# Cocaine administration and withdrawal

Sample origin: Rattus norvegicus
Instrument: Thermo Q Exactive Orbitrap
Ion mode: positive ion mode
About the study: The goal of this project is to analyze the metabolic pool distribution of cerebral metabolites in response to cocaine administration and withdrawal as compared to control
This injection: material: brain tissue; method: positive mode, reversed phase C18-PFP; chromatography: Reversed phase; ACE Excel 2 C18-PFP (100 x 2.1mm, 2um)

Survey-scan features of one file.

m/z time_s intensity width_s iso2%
154.9 30 1.2e5 3 -
154.5 30 1.2e5 3 -
308.2 32 8.5e4 4 -
254.9 32 2.9e4 3 -
304.0 32 7.1e4 4 -
473.0 32 5.2e4 8 -
232.1 32 5.2e4 2 -
252.2 32 4.4e4 4 -
231.0 32 4.3e4 2 -
431.8 32 3.8e4 3 -
520.5 32 3.5e4 1 -
437.7 32 3.3e4 5 -
627.9 32 3.2e4 4 -
429.9 32 2.9e4 3 -
652.9 32 2.8e4 2 -
181.0 32 1.0e5 4 -
194.8 32 8.5e4 3 -
120.2 32 7.6e4 3 -
247.9 32 5.9e4 2 -
401.2 32 5.1e4 3 -
514.0 32 4.8e4 4 -
417.8 32 4.1e4 1 -
516.2 32 3.5e4 5 -
318.0 32 3.3e4 2 -
531.1 32 3.0e4 2 -
149.0 33 1.4e5 4 -
251.2 33 1.4e5 3 -
234.0 33 1.3e5 3 -
246.9 33 1.1e5 3 -
304.6 33 9.2e4 3 -
135.1 33 8.5e4 4 -
248.9 33 6.9e4 4 -
262.8 33 6.5e4 3 -
184.2 33 5.5e4 4 -
514.6 33 5.2e4 3 -
417.1 33 5.0e4 3 -
415.9 33 4.3e4 4 -
306.6 33 3.8e4 5 -
756.9 33 3.4e4 3 -
410.2 33 3.4e4 5 -
